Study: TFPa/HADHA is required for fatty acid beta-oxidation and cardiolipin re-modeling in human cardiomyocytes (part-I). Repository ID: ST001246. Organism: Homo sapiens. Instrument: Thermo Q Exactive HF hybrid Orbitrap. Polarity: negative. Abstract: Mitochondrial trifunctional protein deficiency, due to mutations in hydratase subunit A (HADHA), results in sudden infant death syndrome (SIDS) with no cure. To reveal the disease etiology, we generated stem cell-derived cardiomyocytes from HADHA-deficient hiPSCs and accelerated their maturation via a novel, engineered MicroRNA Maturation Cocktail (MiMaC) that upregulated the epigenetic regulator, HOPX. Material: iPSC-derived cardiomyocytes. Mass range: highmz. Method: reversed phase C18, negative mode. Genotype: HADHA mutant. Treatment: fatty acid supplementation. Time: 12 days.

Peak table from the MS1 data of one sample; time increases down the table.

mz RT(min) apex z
1675.4133 3.78 2.3e4 -
1959.2110 3.78 2.3e4 -
1597.4551 3.78 2.2e4 -
1668.9231 3.78 2.2e4 -
1337.6963 3.79 7.1e4 1
1313.6497 3.79 3.6e4 -
1398.7220 3.79 3.2e4 -
1513.9926 3.83 2.5e4 1
1464.0668 3.83 2.3e4 1
1645.9992 3.83 2.6e4 1
1621.9657 3.83 2.4e4 -
1259.7265 3.84 4.9e4 1
1492.0133 3.84 6.8e4 1
1640.0428 3.84 1.4e5 1
1628.0281 3.84 1.3e5 1
1514.0833 3.84 9.3e4 1
1696.0323 3.84 7.8e4 1
1650.0061 3.84 7.5e4 -
1671.9846 3.84 6.0e4 1
1699.0080 3.84 6.0e4 -
1664.0439 3.84 5.7e4 1
1636.0069 3.84 4.7e4 1
1690.0292 3.84 4.3e4 1
1578.0138 3.84 3.9e4 -
1722.0319 3.84 3.5e4 1
1718.0123 3.84 2.7e4 -
1778.0395 3.84 2.5e4 -
1688.0490 3.84 2.4e4 1
1713.0007 3.84 2.4e4 1
1408.9222 3.84 2.3e4 1
1662.0216 3.84 2.3e4 -
1585.9854 3.84 2.1e4 1
1733.9794 3.84 2.1e4 1
1645.0798 3.86 4.5e4 1
1719.0134 3.86 2.6e4 1
1678.0438 3.86 9.9e4 1
1700.0196 3.86 8.5e4 1
1698.0292 3.86 5.7e4 -
1779.0443 3.86 2.3e4 -
1727.0446 3.86 2.1e4 -
